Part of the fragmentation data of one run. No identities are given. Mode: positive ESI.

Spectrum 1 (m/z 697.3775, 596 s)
minor [below 5%] at m/z 177.055, 267.174, 277.155, 297.182, 301.177, 361.203.
moderate [5-25%] at m/z 121.064, 285.184, 296.170, 313.185, 314.185, 319.191, 331.193, 379.204.
major [above 25% of base peak] at m/z 295.170.

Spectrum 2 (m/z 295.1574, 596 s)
moderate [5-25%] at m/z 79.058, 81.072, 91.050, 94.071, 105.069, 119.084, 122.103, 129.069, 132.085, 133.099, 145.101, 150.098, 159.078, 169.101, 171.117, 185.158.
major [above 25% of base peak] at m/z 93.071, 107.087, 121.067, 121.101, 131.085, 149.096.

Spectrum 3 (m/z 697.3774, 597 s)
minor [below 5%] at m/z 267.175, 277.153, 285.195, 332.197.
moderate [5-25%] at m/z 296.175, 313.181, 331.191.
major [above 25% of base peak] at m/z 295.169.

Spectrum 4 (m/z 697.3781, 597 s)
minor [below 5%] at m/z 297.184, 314.180, 379.219.
moderate [5-25%] at m/z 285.188, 296.177, 313.180, 331.191.
major [above 25% of base peak] at m/z 295.170.

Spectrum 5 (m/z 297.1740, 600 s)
moderate [5-25%] at m/z 67.054, 79.053, 91.053, 97.064, 107.085, 109.102, 121.067, 123.116, 132.094, 149.097, 149.155, 152.113, 157.099, 171.114, 199.111, 261.168.
major [above 25% of base peak] at m/z 81.069, 93.070, 105.070, 131.088, 133.100, 151.112.

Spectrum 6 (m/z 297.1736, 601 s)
moderate [5-25%] at m/z 79.054, 91.055, 97.063, 109.100, 121.066, 123.083, 123.120, 133.101, 143.092, 149.097, 152.117, 171.121, 187.131, 199.114, 261.162, 279.167.
major [above 25% of base peak] at m/z 81.071, 93.072, 105.068, 107.086, 131.086, 151.114.

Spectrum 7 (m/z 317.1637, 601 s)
moderate [5-25%] at m/z 91.055, 93.070, 107.089, 109.102, 132.086, 147.085, 151.111, 160.120, 161.093, 169.098, 183.117, 201.128, 205.086, 215.105.
major [above 25% of base peak] at m/z 81.068, 105.070, 117.071, 121.067, 131.086, 159.116, 187.114, 233.119.

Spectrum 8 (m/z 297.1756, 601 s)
moderate [5-25%] at m/z 79.052, 91.057, 95.086, 105.072, 109.065, 109.100, 121.066, 121.102, 123.083, 129.069, 132.094, 152.113, 169.103, 171.117, 201.122.
major [above 25% of base peak] at m/z 81.071, 93.072, 107.087, 123.118, 131.086, 133.101, 151.113.

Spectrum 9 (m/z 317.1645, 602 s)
moderate [5-25%] at m/z 81.069, 93.072, 95.086, 107.085, 119.083, 123.116, 132.090, 135.044, 143.089, 147.081, 151.111, 159.083, 173.095, 205.085, 215.104.
major [above 25% of base peak] at m/z 105.071, 117.069, 131.086, 145.100, 159.117, 187.113, 233.121.

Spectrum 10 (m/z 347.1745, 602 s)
minor [below 5%] at m/z 105.070, 107.085, 122.105, 149.096, 159.121, 175.112, 185.137, 257.190.
moderate [5-25%] at m/z 75.045, 93.070, 119.082, 121.065, 121.100, 131.088, 133.101, 148.084, 161.097, 187.113, 201.130, 283.171, 301.183.
major [above 25% of base peak] at m/z 147.081.

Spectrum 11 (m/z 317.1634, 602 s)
moderate [5-25%] at m/z 85.065, 93.068, 95.086, 107.086, 137.136, 143.084, 145.101, 147.081, 157.106, 169.101, 171.115, 173.136, 205.087, 233.118, 273.222.
major [above 25% of base peak] at m/z 81.069, 105.069, 109.101, 117.069, 131.086, 159.118, 187.111.

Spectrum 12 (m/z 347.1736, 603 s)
minor [below 5%] at m/z 75.043, 111.079, 119.084, 135.118, 159.116, 187.112, 255.173, 265.163, 301.181.
moderate [5-25%] at m/z 93.070, 121.066, 121.101, 148.085, 283.168.
major [above 25% of base peak] at m/z 147.081.

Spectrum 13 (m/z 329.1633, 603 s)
moderate [5-25%] at m/z 81.070, 93.072, 105.071, 119.085, 121.100, 131.086, 145.101, 148.083, 149.098, 159.117, 161.092, 171.125, 189.129, 199.115, 215.101, 267.232, 281.045, 298.048, 315.047, 316.058.
major [above 25% of base peak] at m/z 121.065, 147.080.

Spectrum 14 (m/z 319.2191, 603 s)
moderate [5-25%] at m/z 69.070, 91.051, 106.074, 119.085, 123.118, 127.112, 137.133, 143.089, 147.078, 157.100, 159.116, 173.129, 185.133, 199.146, 273.225.
major [above 25% of base peak] at m/z 81.071, 85.065, 95.086, 105.070, 109.102, 131.086, 145.101.

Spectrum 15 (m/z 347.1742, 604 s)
minor [below 5%] at m/z 95.085, 119.087, 149.098, 161.095, 187.112, 201.128, 255.174, 301.178.
moderate [5-25%] at m/z 93.071, 121.101, 148.085, 283.169.
major [above 25% of base peak] at m/z 121.065, 147.081.

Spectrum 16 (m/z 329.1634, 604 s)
minor [below 5%] at m/z 91.054, 135.077, 135.114, 187.114.
moderate [5-25%] at m/z 93.070, 95.049, 95.084, 105.069, 119.085, 121.067, 121.099, 131.087, 143.086, 145.098, 148.083, 149.103, 159.118, 183.115, 298.060, 315.050, 316.059.
major [above 25% of base peak] at m/z 147.081.

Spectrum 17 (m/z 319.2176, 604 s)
moderate [5-25%] at m/z 69.069, 99.079, 106.074, 107.086, 119.086, 127.113, 137.132, 143.087, 147.117, 159.118, 173.132, 185.132, 283.200.
major [above 25% of base peak] at m/z 81.070, 85.063, 95.087, 105.070, 109.101, 131.085, 145.103, 157.102, 273.221.

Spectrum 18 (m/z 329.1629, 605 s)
minor [below 5%] at m/z 83.079, 111.089, 129.072, 132.055, 145.102, 157.097, 195.122, 283.171, 298.047, 316.064.
moderate [5-25%] at m/z 93.071, 95.086, 105.068, 119.086, 121.102, 131.086, 143.084, 148.083, 149.096, 315.045.
major [above 25% of base peak] at m/z 121.064, 147.081.

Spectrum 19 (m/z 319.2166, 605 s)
moderate [5-25%] at m/z 69.069, 107.087, 132.091, 133.098, 143.088, 147.085, 147.117, 173.131, 185.130, 199.150, 273.220.
major [above 25% of base peak] at m/z 81.070, 85.065, 95.085, 105.070, 109.102, 119.084, 127.111, 131.086, 137.132, 145.105, 157.104.

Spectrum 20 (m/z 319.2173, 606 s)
moderate [5-25%] at m/z 69.069, 95.086, 99.082, 107.084, 119.086, 127.114, 132.090, 133.099, 137.133, 143.086, 157.102, 171.117, 173.133, 185.131, 199.146, 273.221.
major [above 25% of base peak] at m/z 81.071, 85.066, 105.070, 109.101, 131.086, 145.102.

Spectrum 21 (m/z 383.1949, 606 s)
moderate [5-25%] at m/z 119.086, 199.149, 213.164, 231.178, 243.175, 260.171, 261.150, 261.174, 274.188, 277.178, 288.169, 305.178, 315.164.
major [above 25% of base peak] at m/z 217.161, 241.158, 245.155, 259.170, 269.157, 273.186, 287.167, 291.198, 319.191.

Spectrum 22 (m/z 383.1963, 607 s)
moderate [5-25%] at m/z 199.146, 218.165, 231.175, 233.155, 242.160, 260.177, 261.152, 263.163, 269.156, 275.198, 277.183, 288.169, 301.179, 305.178, 319.191.
major [above 25% of base peak] at m/z 217.159, 241.159, 245.153, 259.171, 273.186, 287.166, 291.196.

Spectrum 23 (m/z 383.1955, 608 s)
moderate [5-25%] at m/z 119.086, 199.152, 213.164, 233.156, 243.168, 261.153, 269.153, 274.189, 275.199, 277.182, 288.168, 305.177, 319.196, 320.198.
major [above 25% of base peak] at m/z 217.161, 231.173, 241.160, 245.155, 259.172, 273.187, 287.165, 291.196.

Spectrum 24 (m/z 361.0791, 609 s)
moderate [5-25%] at m/z 95.087, 131.083, 135.078, 157.100, 268.177, 285.185, 329.057, 329.133.
major [above 25% of base peak] at m/z 120.102, 121.064, 143.088, 145.103, 147.080, 239.174, 299.170, 300.070, 327.046, 327.171, 328.057, 345.064, 346.073, 347.080.

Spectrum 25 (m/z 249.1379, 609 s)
moderate [5-25%] at m/z 91.055, 93.072, 95.083, 105.070, 105.095, 107.088, 119.087, 121.065, 133.064, 135.047, 145.099, 148.087, 161.134, 175.104, 175.141, 185.133, 186.099, 203.143.
major [above 25% of base peak] at m/z 147.080.

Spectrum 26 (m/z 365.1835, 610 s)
moderate [5-25%] at m/z 95.084, 131.087, 145.101, 147.080, 147.116, 157.099, 175.074, 185.134, 189.095, 201.127, 203.107, 217.120, 228.187, 231.103, 271.170, 274.190, 283.172, 302.182.
major [above 25% of base peak] at m/z 227.179, 255.176, 273.185, 301.184.

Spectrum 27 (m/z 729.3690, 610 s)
minor [below 5%] at m/z 301.182, 319.193, 329.175, 367.206.
moderate [5-25%] at m/z 348.187, 366.200.
major [above 25% of base peak] at m/z 347.187, 365.194.

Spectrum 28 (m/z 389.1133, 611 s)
minor [below 5%] at m/z 285.072, 313.072, 328.079, 339.104, 362.064.
moderate [5-25%] at m/z 315.046, 331.081, 333.061, 341.070, 343.044, 355.083, 356.091, 357.100, 358.062, 360.087, 373.091, 374.101, 375.072, 377.085.
major [above 25% of base peak] at m/z 359.073, 361.058, 376.081.

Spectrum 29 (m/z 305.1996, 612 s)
moderate [5-25%] at m/z 69.070, 85.063, 93.069, 97.062, 107.086, 109.102, 113.095, 123.079, 133.101, 136.048, 137.095, 137.133, 145.067, 147.084, 159.084, 161.130, 199.118.
major [above 25% of base peak] at m/z 81.071, 95.087, 121.068, 135.045, 163.078.

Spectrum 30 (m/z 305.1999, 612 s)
moderate [5-25%] at m/z 67.056, 69.073, 85.080, 105.066, 107.088, 117.071, 122.070, 123.081, 133.109, 135.117, 136.050, 137.142, 145.071, 147.081, 159.079, 164.081, 179.143.
major [above 25% of base peak] at m/z 81.070, 95.086, 121.064, 135.045, 163.075.

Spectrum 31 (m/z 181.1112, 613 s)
moderate [5-25%] at m/z 69.071, 77.039, 81.070, 95.088, 97.065, 105.070, 106.073, 109.063, 111.045, 119.086, 120.110, 121.063, 130.080, 139.074.
major [above 25% of base peak] at m/z 79.056, 91.055, 93.069, 107.086, 121.103, 135.116, 145.102, 163.113.

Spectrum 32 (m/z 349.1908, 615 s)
minor [below 5%] at m/z 135.117, 171.117.
moderate [5-25%] at m/z 69.071, 93.071, 95.048, 95.085, 107.081, 109.105, 121.066, 133.064, 133.100, 135.041, 148.082, 149.089, 161.096, 173.135, 187.107, 205.118, 231.136, 257.192, 303.194.
major [above 25% of base peak] at m/z 147.082.

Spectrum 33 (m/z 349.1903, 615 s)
moderate [5-25%] at m/z 79.059, 93.068, 95.047, 95.086, 119.092, 121.067, 135.047, 143.082, 148.086, 149.099, 159.116, 171.114, 187.112, 197.123, 213.162, 239.195, 257.184, 267.175, 285.182, 287.201, 303.197.
major [above 25% of base peak] at m/z 147.081.

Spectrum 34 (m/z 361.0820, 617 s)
moderate [5-25%] at m/z 93.069, 95.085, 133.105, 143.087, 145.100, 157.101, 189.099, 197.131, 239.177, 267.181, 303.050, 347.076, 347.131.
major [above 25% of base peak] at m/z 105.071, 131.086, 147.085, 265.164, 283.166, 328.059, 331.045, 345.060, 346.069.

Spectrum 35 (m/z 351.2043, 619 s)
moderate [5-25%] at m/z 81.072, 117.074, 121.066, 133.065, 133.101, 135.081, 148.082, 175.077, 185.134, 189.088, 189.127, 199.150, 203.109, 231.139, 269.195, 288.209, 305.214, 315.195, 333.204.
major [above 25% of base peak] at m/z 147.080, 241.192, 287.200.

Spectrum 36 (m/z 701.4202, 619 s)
minor [below 5%] at m/z 288.210, 363.220, 541.388.
moderate [5-25%] at m/z 97.107, 277.173, 287.202, 303.195, 315.201, 316.198, 317.217, 331.192, 332.198, 334.276, 335.220, 351.308, 352.226, 365.187.
major [above 25% of base peak] at m/z 333.206, 334.207, 349.203, 350.200, 351.218.

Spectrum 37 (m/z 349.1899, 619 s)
minor [below 5%] at m/z 95.086, 119.086, 131.086, 133.102, 145.066, 145.099, 161.097, 175.075, 185.133, 187.113, 203.106, 241.199, 269.188, 305.215, 315.201.
moderate [5-25%] at m/z 121.066, 135.079, 148.085, 285.188, 287.198, 303.199.
major [above 25% of base peak] at m/z 147.081.

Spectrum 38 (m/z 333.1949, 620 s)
moderate [5-25%] at m/z 81.074, 91.053, 95.087, 105.074, 109.102, 117.076, 119.087, 123.115, 133.099, 135.119, 159.116, 161.095, 171.109, 185.131, 187.111, 241.189, 271.205, 287.194.
major [above 25% of base peak] at m/z 121.065, 131.082, 147.080, 148.085.

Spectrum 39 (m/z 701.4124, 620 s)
moderate [5-25%] at m/z 153.098, 259.161, 287.199, 315.194, 317.209, 334.205, 335.177, 335.216, 351.266, 352.233.
major [above 25% of base peak] at m/z 331.194, 332.198, 333.204, 349.201, 350.204, 351.217.

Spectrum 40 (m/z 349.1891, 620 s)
minor [below 5%] at m/z 135.082, 145.065, 161.095, 187.112, 257.191, 267.174, 303.196.
moderate [5-25%] at m/z 121.065, 148.084, 285.185.
major [above 25% of base peak] at m/z 147.081.

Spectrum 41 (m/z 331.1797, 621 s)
minor [below 5%] at m/z 81.068, 105.069, 123.120, 131.084, 132.058, 135.080, 145.065.
moderate [5-25%] at m/z 91.053, 95.086, 119.086, 121.065, 148.084, 161.098.
major [above 25% of base peak] at m/z 147.081.

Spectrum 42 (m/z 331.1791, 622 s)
minor [below 5%] at m/z 95.086, 105.069, 133.100, 135.081, 145.064, 187.111.
moderate [5-25%] at m/z 119.089, 121.065, 148.085.
major [above 25% of base peak] at m/z 147.081.

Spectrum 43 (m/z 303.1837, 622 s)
minor [below 5%] at m/z 109.100, 119.117, 132.057, 133.070, 139.116, 145.103, 147.150, 155.078, 157.101, 171.131, 173.101, 175.113, 185.137, 187.104, 203.113.
moderate [5-25%] at m/z 81.070, 119.086, 121.066, 148.085, 159.116, 161.096.
major [above 25% of base peak] at m/z 147.082.

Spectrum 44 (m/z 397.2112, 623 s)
moderate [5-25%] at m/z 95.084, 131.084, 203.109, 213.162, 215.145, 231.173, 241.161, 255.171, 257.155, 261.149, 274.189, 283.170, 291.197, 303.165, 320.198, 347.185.
major [above 25% of base peak] at m/z 259.170, 273.186, 301.180, 302.181, 319.189, 329.172.

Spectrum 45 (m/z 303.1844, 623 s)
minor [below 5%] at m/z 81.069, 95.090, 109.105, 122.065, 131.083, 133.104, 135.056, 143.084, 163.106, 175.161, 185.135, 219.121.
moderate [5-25%] at m/z 91.055, 119.085, 121.064, 132.052, 145.104, 148.083, 157.107, 161.101, 187.116.
major [above 25% of base peak] at m/z 147.081.

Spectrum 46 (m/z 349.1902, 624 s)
minor [below 5%] at m/z 135.080, 145.064, 161.097, 187.114, 267.174.
moderate [5-25%] at m/z 121.065, 148.085, 285.188, 303.194.
major [above 25% of base peak] at m/z 147.081.

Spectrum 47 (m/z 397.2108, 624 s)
moderate [5-25%] at m/z 95.087, 215.144, 231.175, 241.159, 243.141, 257.155, 261.148, 275.163, 291.194, 303.164, 311.171, 320.194, 330.181, 347.191.
major [above 25% of base peak] at m/z 255.174, 259.170, 273.186, 283.170, 301.180, 302.182, 319.191, 329.174.

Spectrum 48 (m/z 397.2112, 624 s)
moderate [5-25%] at m/z 95.085, 213.165, 215.144, 231.175, 241.159, 255.178, 260.170, 261.152, 274.187, 275.172, 291.197, 302.183, 311.167, 320.194, 347.185.
major [above 25% of base peak] at m/z 259.170, 273.187, 283.171, 301.180, 303.160, 319.191, 329.181.

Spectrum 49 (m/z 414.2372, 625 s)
moderate [5-25%] at m/z 215.145, 241.158, 261.150, 273.183, 283.170, 287.168, 291.198, 302.191, 304.162, 311.169, 315.195, 320.196, 348.191, 365.201, 380.209.
major [above 25% of base peak] at m/z 259.167, 301.177, 303.159, 319.191, 329.176, 347.183, 379.212.

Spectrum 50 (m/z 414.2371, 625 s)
moderate [5-25%] at m/z 241.155, 255.177, 257.156, 260.167, 261.147, 273.186, 283.166, 287.158, 291.193, 302.186, 304.159, 311.163, 320.195, 330.176, 348.195.
major [above 25% of base peak] at m/z 259.168, 301.181, 303.160, 319.190, 329.176, 347.185, 379.213.

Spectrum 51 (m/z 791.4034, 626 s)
minor [below 5%] at m/z 342.179, 347.183, 360.190, 361.197, 365.222.
moderate [5-25%] at m/z 327.160, 341.179, 359.184, 365.190, 377.193, 378.197, 380.216, 398.228.
major [above 25% of base peak] at m/z 379.211, 397.222.

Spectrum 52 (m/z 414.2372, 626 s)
moderate [5-25%] at m/z 231.172, 241.158, 255.172, 261.145, 283.169, 291.196, 302.183, 304.166, 315.195, 320.196, 330.173, 348.182, 361.205, 365.200.
major [above 25% of base peak] at m/z 259.173, 273.186, 301.181, 303.161, 319.189, 329.176, 347.187, 379.212.

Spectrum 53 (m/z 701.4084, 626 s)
minor [below 5%] at m/z 259.194, 297.189, 306.212, 315.191, 332.190, 350.199.
moderate [5-25%] at m/z 288.206, 305.210, 331.189, 334.207, 349.203, 352.222.
major [above 25% of base peak] at m/z 287.200, 333.205, 351.220.

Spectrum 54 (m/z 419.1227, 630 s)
moderate [5-25%] at m/z 162.053, 163.124, 341.315, 358.121, 374.049, 405.110, 406.086.
major [above 25% of base peak] at m/z 389.093, 390.084, 391.058, 403.101, 404.121, 406.139.

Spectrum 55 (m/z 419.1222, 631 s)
moderate [5-25%] at m/z 93.081, 297.206, 311.181, 343.079, 345.060, 357.075, 361.090, 371.086, 374.043, 375.130, 386.096, 389.212, 390.092, 391.075, 392.067, 392.778, 404.196, 405.161, 406.111.
major [above 25% of base peak] at m/z 389.090, 403.098, 404.109.

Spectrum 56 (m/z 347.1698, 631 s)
moderate [5-25%] at m/z 93.072, 95.087, 97.100, 105.071, 117.068, 119.086, 121.065, 131.086, 133.105, 135.044, 143.086, 148.081, 149.095, 151.109, 161.096, 171.128, 267.170, 283.166, 285.180, 285.207, 303.198.
major [above 25% of base peak] at m/z 147.081.

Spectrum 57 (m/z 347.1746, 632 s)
minor [below 5%] at m/z 93.069, 95.089, 97.067, 117.071, 135.079, 149.108, 157.101, 185.090, 300.040.
moderate [5-25%] at m/z 81.070, 105.069, 107.086, 119.086, 131.084, 145.104, 148.081, 159.079, 169.109, 175.113, 301.178.
major [above 25% of base peak] at m/z 121.064, 147.082.

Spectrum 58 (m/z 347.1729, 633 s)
minor [below 5%] at m/z 93.070, 95.047, 95.083, 105.070, 121.100, 131.086, 135.077, 143.085, 145.101, 169.117, 183.116, 187.108, 189.115, 199.111, 203.105, 265.153, 301.175.
moderate [5-25%] at m/z 121.065, 148.083, 175.111, 283.172.
major [above 25% of base peak] at m/z 147.082.

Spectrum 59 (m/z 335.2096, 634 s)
moderate [5-25%] at m/z 81.069, 91.056, 93.070, 95.087, 105.070, 107.085, 109.101, 123.116, 132.087, 133.099, 135.079, 145.096, 148.085, 171.119, 187.113, 189.126, 269.189, 289.213.
major [above 25% of base peak] at m/z 121.064, 131.086, 147.081, 151.112.

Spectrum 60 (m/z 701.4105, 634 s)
minor [below 5%] at m/z 131.094, 251.173, 270.191, 299.191, 331.189, 335.219, 611.378.
moderate [5-25%] at m/z 149.126, 269.194, 287.200, 316.198, 333.205, 334.207, 349.205.
major [above 25% of base peak] at m/z 297.185, 298.189, 315.194.

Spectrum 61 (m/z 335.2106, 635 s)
moderate [5-25%] at m/z 81.072, 93.070, 95.087, 105.069, 109.099, 119.086, 121.067, 132.087, 145.102, 148.083, 149.135, 151.112, 152.115, 159.115, 161.099, 163.147, 171.116, 187.108, 189.128, 289.214.
major [above 25% of base peak] at m/z 131.087, 147.081.

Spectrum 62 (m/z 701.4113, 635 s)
minor [below 5%] at m/z 131.087, 270.192, 288.201, 317.210, 611.404, 619.403.
moderate [5-25%] at m/z 269.191, 287.199, 316.198, 333.208, 349.205.
major [above 25% of base peak] at m/z 297.185, 298.187, 315.195.

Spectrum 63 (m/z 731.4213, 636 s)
minor [below 5%] at m/z 251.185, 271.193, 335.219, 352.214, 364.214, 379.227.
moderate [5-25%] at m/z 269.186, 269.231, 287.193, 298.191, 315.200, 316.189, 331.188, 331.262, 333.206, 345.209, 351.217, 363.218, 363.281.
major [above 25% of base peak] at m/z 297.184, 381.232, 382.231.

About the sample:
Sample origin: Eremophila pungens
Mass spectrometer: micrOTOF-Q II
Study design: Leaf extracts of 291 species and subspecies of the plant tribe Myoporeae, mainly Eremophila, were profiled by untargeted LC-MS/MS to build a molecular network of chemical diversity. Samples are grouped by phylogenetic clade, leaf traits, pollination, distribution and traditional use. Pooled QC samples are included.
Sample: phylogenetic clade: h12; setting: eremean; material: leaf extract
Dataset: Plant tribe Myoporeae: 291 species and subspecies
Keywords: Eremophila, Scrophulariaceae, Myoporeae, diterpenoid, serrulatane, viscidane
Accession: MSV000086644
